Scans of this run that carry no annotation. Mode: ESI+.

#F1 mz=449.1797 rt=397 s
417.1589 100, 371.1474 92
431.1628 91, 329.1382 77
251.1067 71, 325.1438 70
311.1279 70, 223.1121 68
353.1374 67, 399.1451 64
343.1550 63, 447.3480 62
225.1279 62, 211.1117 60
109.0650 59, 339.1241 58
385.2026 58, 389.1607 58
283.1326 58, 185.0958 57
255.1022 56, 281.1535 56
173.0965 55, 159.1166 54
357.1714 54, 237.1278 53
255.1380 53, 367.1910 51
265.1229 51, 339.1596 50
195.1174 50, 147.0805 50
183.1174 50, 267.1374 50
293.1172 49, 177.0912 49

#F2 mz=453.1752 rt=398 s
453.1778 100, 421.1483 22
375.1431 22, 315.1219 18
269.1174 15, 241.1222 15
227.1071 15, 357.1336 14
297.1122 14, 255.1012 12
403.1329 12, 283.1327 12
329.1392 12, 447.3471 11
357.1710 11, 229.1219 11
393.1565 11, 347.1509 11
283.0967 11, 215.1077 11
301.1063 11, 201.0912 10
343.1180 10, 109.0650 10
287.1267 10, 231.1018 10
333.1336 10, 173.0963 10
435.1649 10, 361.1291 9
177.0912 9, 241.0859 9
245.1171 9, 175.0757 9
417.1925 9, 157.1014 9

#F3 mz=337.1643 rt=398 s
337.1646 100, 319.1540 93
273.1486 81, 291.1590 76
245.1534 61, 231.1380 60
259.1334 58, 301.1435 55
217.0862 50, 217.1225 50
189.0908 47, 187.1117 47
231.1019 46, 245.1170 46
259.0958 44, 203.1071 43
171.1168 41, 305.1395 39
213.1272 38, 145.1015 36
173.0967 36, 161.0963 36
277.1059 35, 277.1412 35
157.1015 35, 199.1125 34
185.1325 34, 159.1175 33
241.1223 33, 143.0860 32
305.1007 32, 255.1380 31
213.0922 29, 119.0855 29
319.1906 29, 133.1013 28

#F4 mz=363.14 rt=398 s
363.1424 100, 345.1707 31
299.1640 27, 317.1751 23
257.1534 19, 303.1223 18
257.1178 18, 285.1485 18
317.1381 18, 229.1221 16
345.1331 16, 303.1595 15
327.1589 15, 271.1682 14
271.1332 14, 331.1175 14
215.1077 13, 243.1009 13
171.1167 12, 243.1376 12
187.1118 12, 225.1271 12
197.1322 12, 199.1114 12
285.1127 11, 281.1534 11
157.1016 11, 225.0919 11
145.1014 10, 197.0969 10
211.1127 10, 169.1013 10
253.1224 10, 267.1388 10
275.1279 9, 119.0855 9

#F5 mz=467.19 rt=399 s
467.1937 100, 357.1338 36
371.1475 30, 447.3476 30
389.1627 29, 329.1385 28
311.1277 28, 417.1561 28
449.1785 28, 269.1173 27
325.1426 27, 315.1216 25
255.1015 25, 283.1318 24
159.0804 23, 375.1469 23
343.1541 22, 339.1230 21
255.1387 21, 343.1183 20
109.0648 20, 185.0966 20
407.1713 20, 239.1073 20
435.1711 20, 297.1486 19
297.1116 19, 271.1324 19
243.1386 19, 211.1118 19
119.0859 19, 431.1725 18
403.1387 18, 357.1716 18
137.0598 18, 163.0753 17

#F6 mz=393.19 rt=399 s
393.1927 100, 375.1439 67
329.1743 67, 375.1818 65
315.1220 63, 315.1590 63
287.1280 62, 357.1706 58
227.1073 56, 269.1516 52
269.1195 50, 241.1228 48
301.1429 47, 183.1172 46
297.1482 45, 255.1026 45
361.1267 45, 333.1329 43
333.1707 41, 329.1389 40
199.1122 40, 347.1483 40
273.1124 39, 283.1324 38
213.1272 38, 217.1231 36
301.1076 36, 255.1391 36
213.0920 34, 171.1171 34
343.1184 34, 245.1181 34
227.1423 34, 157.1015 33
287.1642 32, 311.1642 32

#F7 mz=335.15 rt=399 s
335.1479 100, 317.1385 44
289.1433 42, 317.1750 37
229.1225 35, 275.1284 33
271.1330 33, 271.1693 29
215.1069 29, 243.1380 28
173.0964 28, 257.1169 27
299.1646 26, 187.1111 25
243.1010 25, 289.1792 24
171.1170 21, 201.0911 20
211.1119 20, 257.1546 20
173.1328 20, 157.1015 19
303.1244 19, 185.1325 18
133.1013 18, 145.1012 17
183.1166 16, 159.0813 16
159.1170 16, 201.1279 16
299.1275 16, 161.0965 15
233.1173 15, 217.1237 15
197.0963 14, 107.0857 14

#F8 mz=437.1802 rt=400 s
359.1494 100, 299.1275 97
419.1684 88, 405.1599 79
313.1427 79, 341.1386 67
225.1277 66, 377.1612 63
345.1338 61, 271.1322 61
281.1169 61, 253.1233 58
257.1177 57, 373.1639 57
285.1126 55, 327.1225 55
327.1600 53, 215.1073 51
401.1532 51, 387.1404 51
109.0650 50, 227.1075 50
243.1387 50, 391.1769 49
241.1227 48, 239.1071 46
255.1388 46, 243.1018 43
341.1753 43, 173.0961 43
267.1015 42, 229.1225 42
271.0960 41, 331.1550 41
211.1121 40, 185.0960 39

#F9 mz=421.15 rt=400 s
421.1466 100, 343.1546 14
403.1763 13, 325.1433 12
283.1327 11, 385.1629 11
375.1822 10, 357.1731 10
297.1483 10, 389.1662 9
329.1389 9, 315.1289 9
315.1593 9, 215.1067 9
361.1679 8, 241.1227 8
255.1022 8, 371.1514 8
227.1075 8, 269.1172 8
255.1379 8, 269.1528 8
301.1433 8, 311.1270 8
311.1639 7, 279.1380 7
343.1178 7, 211.1125 7
297.1122 7, 199.1117 7
329.1758 7, 239.1082 6
265.1233 6, 195.1173 6
225.1283 6, 403.1355 6

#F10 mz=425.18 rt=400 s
347.1497 100, 287.1276 93
241.1225 89, 315.1222 86
269.1172 85, 227.1073 81
375.1443 78, 329.1389 77
301.1431 69, 407.1707 68
393.1578 68, 213.0923 62
333.1339 59, 255.1023 59
283.1327 57, 297.1121 56
273.1124 56, 215.1079 55
245.1171 55, 255.1390 53
287.0915 53, 199.1117 53
157.1012 52, 301.1059 52
173.0968 51, 203.1078 51
259.1317 51, 305.1384 50
201.0908 49, 171.1169 47
231.1011 46, 315.1584 45
259.0962 45, 185.0957 45
229.1230 45, 243.1379 44

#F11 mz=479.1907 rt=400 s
479.1932 100, 461.1740 16
341.1385 16, 383.1476 15
401.1589 15, 447.3480 14
107.0856 13, 447.1234 13
281.1171 12, 429.1556 12
447.1690 12, 149.0962 11
295.1324 11, 109.0650 11
227.1069 11, 241.1222 11
253.1222 11, 299.1272 11
135.0804 11, 415.1772 11
203.1065 11, 119.0854 11
323.1264 11, 105.0701 11
267.1377 11, 433.1894 11
373.1661 11, 323.1642 10
313.1438 10, 189.0910 10
369.1340 10, 211.1124 10
199.1115 10, 309.1474 10
147.0805 10, 175.0753 10

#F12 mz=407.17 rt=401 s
407.1690 100, 301.1430 19
375.1456 18, 329.1384 18
389.1552 17, 269.1173 15
255.1381 14, 347.1506 14
241.1222 13, 361.1634 13
311.1275 13, 283.1329 12
343.1543 11, 389.2060 11
315.1581 11, 371.1883 10
223.1120 10, 297.1119 10
297.1487 10, 199.1119 10
315.1248 9, 173.0969 9
213.1265 9, 255.1026 9
371.1442 9, 227.1429 9
357.1329 9, 227.1075 9
287.1269 9, 213.0917 9
343.1915 9, 325.1800 8
183.1171 8, 225.1269 8
109.0648 8, 215.1073 8

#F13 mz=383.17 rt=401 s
305.1375 100, 245.1171 95
287.1277 82, 333.1331 80
273.1121 76, 231.1017 66
259.1324 65, 291.1230 65
217.1224 64, 365.1610 62
185.0963 59, 351.1443 59
203.1069 57, 189.0913 56
319.1539 56, 199.1122 55
227.1079 54, 217.0872 48
277.1425 48, 231.1380 46
213.0920 46, 323.1476 46
159.0808 45, 157.1017 44
175.0761 43, 177.0906 42
171.1172 42, 305.1013 41
255.1033 40, 315.1222 40
219.1011 39, 187.1114 38
273.1477 37, 135.0806 37
201.0911 37, 215.1074 37

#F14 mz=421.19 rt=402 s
421.1900 100, 403.1750 39
343.1547 31, 357.1706 29
325.1435 27, 389.1148 25
283.1325 24, 389.1677 23
361.1677 22, 315.1591 22
297.1482 21, 269.1172 21
371.1506 20, 361.1262 20
269.1527 19, 301.1445 19
283.0963 19, 297.1126 19
385.1644 18, 185.0964 18
311.1280 18, 211.1118 17
315.1232 17, 255.1391 17
329.1436 17, 241.1221 17
157.1011 16, 329.1699 16
227.1078 16, 339.1594 16
173.0956 16, 119.0857 16
279.1375 15, 255.1018 15
213.0912 15, 375.1439 15

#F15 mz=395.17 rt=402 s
395.1694 100, 317.1386 51
363.1487 50, 377.1578 42
299.1279 40, 271.1326 37
257.1168 36, 345.1339 34
285.1118 33, 229.1217 32
303.1238 32, 289.1433 32
215.1074 31, 331.1543 28
243.1018 28, 173.0962 28
359.1491 27, 335.1492 27
239.1073 26, 275.1276 25
243.1382 25, 211.1128 23
201.0912 23, 203.1067 22
285.1480 22, 225.1277 21
253.1230 21, 327.1223 20
119.0855 20, 349.1642 20
213.1275 19, 225.0925 19
171.1168 19, 197.0963 19
189.0909 18, 187.1114 18

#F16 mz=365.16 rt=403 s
365.1590 100, 347.1496 35
347.1864 33, 287.1281 32
245.1171 31, 319.1543 29
199.1118 29, 301.1432 28
259.1330 28, 241.1222 25
305.1384 25, 333.1342 25
227.1068 24, 269.1172 22
171.1171 21, 157.1014 21
217.1223 21, 329.1380 21
231.1020 21, 203.1070 21
173.0963 19, 315.1227 19
273.1486 19, 301.1797 19
329.1751 19, 213.1275 19
273.1126 18, 185.0961 18
231.1376 18, 255.1383 17
159.1172 17, 145.1012 17
109.0649 17, 287.1642 16
213.0911 16, 255.1018 16

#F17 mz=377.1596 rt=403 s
377.1588 100, 359.1491 25
359.1875 19, 331.1538 18
271.1327 18, 299.1274 18
317.1390 15, 285.1487 15
313.1431 14, 211.1122 14
345.1353 13, 253.1228 13
257.1160 13, 239.1070 13
243.1380 13, 229.1218 11
225.1275 11, 285.1129 10
171.1170 10, 197.0964 10
185.1329 10, 183.1166 10
243.1009 10, 119.0858 10
341.1385 10, 173.0956 10
157.1015 10, 257.1545 10
267.1364 10, 215.1067 9
281.1170 9, 331.1905 9
313.1794 9, 267.1030 9
299.1639 8, 199.1116 8

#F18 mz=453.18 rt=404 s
453.1784 100, 375.1414 25
315.1223 20, 357.1334 19
329.1378 18, 403.1351 18
421.1479 17, 301.1426 16
297.1121 16, 255.1023 15
241.1216 15, 287.1279 15
269.1186 15, 343.1176 15
435.1589 13, 215.1064 13
227.1079 12, 301.1069 12
333.1328 12, 283.0964 12
361.1297 12, 283.1322 11
325.1431 11, 211.1117 11
197.0963 11, 109.0648 11
447.3470 11, 393.1554 10
325.1068 10, 357.1711 10
229.0862 10, 311.1267 10
329.1742 10, 187.1118 10
347.1492 10, 339.1592 10

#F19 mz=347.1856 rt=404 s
347.1860 100, 329.1748 93
201.1275 86, 229.1225 65
173.1327 61, 287.1641 58
269.1533 57, 283.1690 53
241.1588 46, 301.1794 44
227.1070 43, 287.1279 43
187.1118 42, 329.1382 40
301.1430 39, 171.1170 38
241.1226 38, 311.1642 38
199.1120 38, 161.0966 37
185.1323 35, 269.1177 32
213.1274 32, 183.1169 31
157.1010 31, 173.0965 30
245.1169 29, 159.1171 28
159.0807 27, 255.1012 27
149.0960 26, 217.1589 26
255.1747 26, 259.1329 26
83.0493 25, 175.1115 25

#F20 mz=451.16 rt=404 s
433.1903 100, 313.1439 93
253.1224 83, 373.1672 77
327.1270 75, 447.3477 73
241.1230 73, 327.1578 73
295.1324 72, 419.1333 70
281.1164 65, 267.1386 64
331.1555 61, 415.1725 61
401.1629 61, 355.1585 61
419.1836 61, 373.1259 59
313.1068 58, 211.1126 58
187.1123 58, 161.0963 57
199.1121 54, 301.1431 54
107.0855 54, 341.1393 53
299.1276 52, 285.1124 52
387.1807 52, 359.1492 52
95.0495 52, 269.1180 51
281.1533 51, 215.1066 50
391.1405 50, 133.1013 49

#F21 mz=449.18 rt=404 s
311.1277 100, 431.1600 87
371.1488 84, 389.1620 77
417.1579 73, 447.3486 69
325.1439 65, 265.1225 61
283.1322 61, 385.1639 60
149.0965 59, 297.1132 59
339.1228 59, 339.1599 58
431.2104 58, 293.1170 58
223.1123 57, 403.1755 57
297.1492 55, 239.1074 54
173.0965 54, 385.2033 54
353.1388 53, 121.1014 53
109.0649 52, 159.0805 52
417.1151 51, 399.1450 51
157.1018 50, 171.1173 50
279.1371 49, 363.1802 49
161.0960 48, 329.1396 48
229.1232 47, 371.1886 47

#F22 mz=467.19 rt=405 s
467.1949 100, 389.1594 31
447.3473 29, 435.1764 27
371.1486 25, 329.1382 24
417.1568 24, 315.1225 24
343.1549 23, 357.1300 22
375.1465 22, 297.1119 22
241.1230 21, 311.1266 20
325.1439 19, 255.1018 18
215.1072 18, 269.1171 18
173.0962 18, 449.1828 18
283.1330 16, 287.0916 16
231.1014 16, 431.1683 16
339.1233 16, 223.1123 16
283.0976 16, 301.1425 16
159.0810 16, 267.1384 15
187.0751 15, 257.1176 15
343.1183 15, 195.1170 15
357.1711 15, 163.0757 15

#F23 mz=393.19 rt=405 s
393.1919 100, 375.1836 92
315.1224 87, 315.1588 87
361.1287 85, 255.1380 73
269.1173 70, 241.1236 69
375.1375 69, 329.1752 67
297.1485 65, 347.1867 63
301.1071 63, 287.1275 63
227.1071 62, 255.1024 58
273.1124 58, 301.1431 58
171.1172 57, 283.1326 54
357.1701 53, 213.0916 52
269.1511 52, 333.1346 51
347.1491 50, 229.1227 50
329.1387 50, 211.1118 48
185.0962 47, 297.1116 47
213.1278 47, 273.1463 45
183.1168 44, 187.1119 44
173.0965 44, 241.0864 44

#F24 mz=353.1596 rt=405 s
353.1610 100, 275.1278 98
215.1068 82, 335.1493 74
229.1228 71, 321.1336 59
187.1119 57, 261.1119 55
307.1544 55, 303.1229 55
173.0962 54, 233.1171 53
293.1389 51, 257.1174 50
247.1325 50, 289.1437 48
201.0914 46, 243.1013 41
159.1168 41, 119.0857 37
279.1588 37, 157.1014 37
317.1751 36, 219.1012 35
201.1277 35, 247.0960 34
145.1015 34, 231.1379 33
205.0864 32, 203.1069 32
243.1385 32, 289.1803 32
335.1859 32, 171.1167 31
205.1220 31, 109.0650 31

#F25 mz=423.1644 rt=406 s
347.1496 100, 287.1274 96
315.1229 83, 329.1383 81
269.1171 80, 375.1459 76
227.1070 72, 301.1433 70
273.1120 69, 255.1019 67
241.1232 66, 297.1121 66
199.1117 64, 213.0917 62
393.1600 60, 259.1320 60
389.1580 60, 215.1075 60
407.1677 59, 231.1017 59
245.1168 57, 333.1334 54
173.0961 52, 255.1390 50
203.1074 47, 107.0857 47
365.1632 46, 301.1077 46
145.1021 46, 361.1693 44
241.0872 44, 171.1158 43
185.0963 42, 161.0964 42
257.1179 41, 287.0915 41

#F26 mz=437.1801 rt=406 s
419.1678 100, 299.1278 97
405.1581 90, 341.1383 87
359.1496 87, 327.1224 79
313.1430 73, 211.1117 62
239.1075 61, 373.1645 58
295.1317 56, 345.1344 56
377.1628 54, 401.1548 54
229.1223 53, 225.0921 52
387.1414 52, 271.0972 51
327.1603 50, 271.1328 50
243.1011 49, 285.1119 49
215.1069 48, 267.1025 47
253.1238 46, 317.1379 45
243.1380 45, 257.1151 45
285.1476 44, 267.1381 43
159.0809 43, 391.1749 43
255.1377 42, 345.1707 42
109.0650 42, 173.0966 42

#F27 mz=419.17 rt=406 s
419.1689 100, 401.1528 13
401.2060 10, 341.1386 10
387.1444 9, 383.1891 8
355.1546 8, 295.1329 8
373.1628 8, 313.1432 8
267.1390 7, 225.1276 6
355.1887 6, 253.1230 6
157.1014 6, 299.1285 6
271.1328 6, 327.1590 6
145.1014 6, 341.1764 5
105.0703 5, 359.1495 5
211.1120 5, 255.1388 5
209.1332 5, 309.1476 5
107.0858 5, 281.1542 5
373.2024 5, 227.1064 5
239.1068 5, 183.1174 5
109.0649 5, 189.0913 5
195.1178 5, 369.1344 5

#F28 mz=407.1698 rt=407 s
407.1689 100, 329.1386 19
389.1551 17, 375.1454 17
269.1173 15, 301.1431 15
343.1545 14, 241.1228 14
283.1324 14, 287.1276 13
311.1274 13, 347.1501 12
255.1014 12, 297.1485 11
255.1374 11, 357.1326 11
173.0961 11, 227.1074 11
199.1120 11, 329.1749 10
223.1128 10, 389.2068 10
315.1271 10, 315.1560 9
297.1121 9, 371.1910 9
213.1270 9, 169.1006 8
83.0494 8, 283.1693 8
157.1013 8, 107.0856 8
213.0907 8, 361.1655 8
343.1920 8, 251.1072 8

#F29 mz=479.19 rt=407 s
479.1914 100, 447.1698 22
383.1469 12, 461.1721 12
341.1403 11, 369.1327 10
281.1166 10, 401.1613 10
281.1532 10, 119.0858 9
443.2075 9, 83.0493 9
429.1555 9, 313.1431 9
447.3471 9, 121.1013 9
161.0970 8, 387.1473 8
173.0962 8, 255.1381 8
337.1438 8, 203.1068 8
267.1379 8, 123.0807 8
309.1484 8, 323.1268 8
295.1324 8, 165.0919 7
159.0809 7, 185.0962 7
419.1722 7, 109.0649 7
147.0806 7, 355.1537 7
327.1233 7, 135.0804 7

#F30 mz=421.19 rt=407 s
421.1902 100, 389.1642 27
403.1767 27, 343.1547 26
357.1700 26, 297.1478 25
389.1167 24, 241.1230 22
283.1326 22, 325.1436 22
315.1591 21, 385.1642 21
227.1073 20, 371.1497 19
301.1436 19, 361.1667 19
311.1290 18, 329.1727 18
375.1844 18, 329.1399 17
255.1378 17, 157.1009 16
265.1228 16, 269.1170 16
109.0649 16, 145.1009 16
229.1220 15, 339.1599 15
159.1171 15, 297.1118 15
283.1693 15, 213.0912 15
203.1068 15, 241.0859 14
107.0857 14, 283.0970 14

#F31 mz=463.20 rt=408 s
463.2023 100, 445.1881 23
325.1436 19, 385.1675 18
431.1329 18, 297.1477 15
447.3477 15, 279.1375 14
265.1223 14, 431.1769 13
241.1229 13, 339.1601 13
399.1795 13, 311.1273 13
223.1117 13, 119.0857 13
107.0856 13, 283.1322 12
357.1713 12, 403.1379 12
321.1486 12, 203.1062 12
413.1618 12, 339.1226 12
105.0700 12, 211.1118 12
199.1121 11, 201.0906 11
189.0911 11, 353.1382 11
385.1275 11, 123.0805 11
297.1115 11, 367.1538 11
353.1758 11, 419.1648 11

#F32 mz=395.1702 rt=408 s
395.1689 100, 317.1382 50
377.1596 40, 257.1176 37
299.1273 37, 363.1443 35
271.1325 33, 229.1225 33
285.1118 31, 331.1541 30
243.1015 30, 303.1224 27
345.1334 26, 289.1434 26
243.1382 26, 211.1122 24
215.1070 24, 275.1276 23
349.1655 23, 171.1166 23
335.1495 22, 173.0968 22
359.1487 21, 187.1117 21
229.0872 19, 285.1479 19
239.1077 19, 157.1012 19
213.1277 18, 185.0965 18
327.1230 18, 289.1070 17
257.1529 17, 159.1172 16
183.1171 16, 225.0923 16

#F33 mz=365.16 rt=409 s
365.1593 100, 287.1279 42
347.1489 40, 259.1328 37
301.1431 37, 305.1384 35
347.1863 34, 333.1344 32
319.1544 31, 241.1229 30
245.1171 30, 301.1795 29
227.1073 28, 199.1119 28
171.1169 26, 157.1016 25
329.1725 25, 217.1221 24
273.1488 24, 173.0963 23
315.1226 23, 213.1280 22
329.1423 22, 185.0965 22
255.1016 21, 231.1386 21
287.1640 20, 255.1385 20
229.1234 20, 231.1019 19
159.1169 19, 145.1017 18
213.0916 18, 159.0808 17
273.1169 17, 161.0966 17

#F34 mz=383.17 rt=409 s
305.1380 100, 245.1174 89
259.1329 86, 365.1597 76
287.1276 74, 273.1123 74
333.1328 72, 203.1066 70
227.1070 63, 231.1022 60
217.0866 59, 291.1231 59
217.1228 57, 319.1546 57
351.1453 54, 191.1067 52
231.1379 52, 189.0910 52
213.0919 49, 173.0960 48
185.0965 47, 203.0702 47
157.1015 45, 199.1125 45
277.1437 45, 263.1272 44
323.1487 43, 259.0956 42
255.1019 41, 145.1018 40
119.0858 40, 163.0756 40
175.0758 39, 241.1242 38
171.1169 38, 177.0910 37

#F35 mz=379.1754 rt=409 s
379.1759 100, 301.1435 50
361.1653 42, 315.1590 37
333.1703 35, 241.1227 33
319.1546 30, 283.1332 30
347.1502 29, 343.1545 28
255.1383 27, 287.1289 26
259.1345 26, 213.0916 25
171.1168 25, 273.1131 24
347.1124 24, 213.1280 23
245.1181 23, 301.1074 23
273.1486 23, 227.1073 23
329.1389 22, 157.1011 22
231.1018 22, 229.1225 20
231.1380 20, 215.1064 20
185.1328 19, 199.1123 19
297.1485 18, 133.1014 18
287.1644 18, 185.0970 18
173.0960 18, 259.0965 18

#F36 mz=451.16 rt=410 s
419.1262 100, 341.1385 84
373.1672 78, 295.1324 77
447.3480 75, 401.1635 73
313.1435 71, 239.1076 70
267.1390 70, 373.1220 66
243.1022 59, 415.1707 57
433.1902 57, 253.1230 57
173.0970 56, 355.1534 56
327.1586 53, 285.1129 53
299.1270 53, 391.1389 52
257.1169 51, 285.1480 51
309.1483 51, 215.1071 50
387.1828 49, 109.0649 49
255.1378 49, 121.0648 48
269.1176 48, 281.1165 48
159.0804 48, 327.1223 48
433.1455 46, 313.1068 46
359.1134 46, 331.1533 46

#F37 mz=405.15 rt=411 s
405.1531 100, 387.1825 12
327.1245 10, 341.1750 10
327.1546 9, 373.1232 9
359.1890 8, 299.1282 8
387.1362 8, 313.1438 8
183.1167 6, 369.1694 6
211.1129 6, 239.1084 6
373.1729 6, 119.0858 6
345.1718 6, 229.1229 6
285.1485 6, 281.1537 6
253.1225 6, 159.0808 6
313.1072 6, 185.0964 5
285.1124 5, 257.1541 5
267.1383 5, 271.1329 5
93.0702 5, 267.1020 5
323.1645 5, 255.1386 5
107.0857 5, 359.1495 5
309.1486 5, 171.1172 5

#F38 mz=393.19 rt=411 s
393.1924 100, 315.1220 83
315.1588 81, 375.1828 79
255.1384 76, 329.1758 70
255.1021 70, 361.1267 68
287.1280 67, 227.1074 66
333.1334 64, 273.1125 63
357.1698 61, 269.1172 60
375.1389 54, 269.1533 53
283.1328 51, 241.1234 49
301.1437 49, 213.1270 49
213.0923 46, 329.1382 46
283.0965 46, 297.1482 45
157.1014 45, 347.1527 45
361.1686 44, 199.1121 44
245.1173 42, 187.1121 42
171.1167 41, 231.1027 41
243.1395 41, 173.0962 41
333.1717 41, 259.1326 40

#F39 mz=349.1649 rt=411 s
349.1648 100, 331.1544 67
303.1591 53, 285.1485 50
271.1327 46, 243.1384 42
289.1435 34, 229.1226 32
313.1431 29, 257.1535 29
183.1171 27, 225.1278 26
317.1395 25, 253.1226 24
171.1166 23, 331.1910 23
215.1075 23, 157.1015 23
211.1127 21, 257.1175 21
145.1013 21, 201.1276 20
187.1117 20, 173.0963 20
243.1018 20, 201.0910 20
119.0855 18, 229.0860 18
185.1328 18, 159.0808 18
159.1172 17, 199.1122 17
185.0966 17, 203.1069 17
289.1079 17, 215.1442 16

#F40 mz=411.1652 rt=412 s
411.1660 100, 273.1124 33
333.1334 30, 379.1367 27
245.1175 27, 301.1071 26
213.0918 26, 231.1026 26
287.1273 23, 315.1589 22
315.1226 22, 215.1074 22
173.0965 22, 305.1385 22
255.1019 21, 319.1175 21
259.0956 21, 227.1071 20
185.0968 19, 351.1425 19
269.1174 18, 283.0971 18
361.1278 18, 217.1226 18
259.1334 18, 241.1232 18
159.0804 17, 301.1431 17
347.1536 17, 229.1227 17
333.1703 17, 217.0871 16
199.1123 16, 269.1514 16
291.1230 16, 205.0863 16

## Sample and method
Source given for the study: environmental samples
Instrument: Q Exactive
Preparation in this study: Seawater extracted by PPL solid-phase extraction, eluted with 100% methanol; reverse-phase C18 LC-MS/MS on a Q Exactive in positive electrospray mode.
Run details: extract: PPL solid-phase extraction, methanol elution; method: C18 reverse phase, positive ESI, Q Exactive; material: seawater dissolved organic matter
Project: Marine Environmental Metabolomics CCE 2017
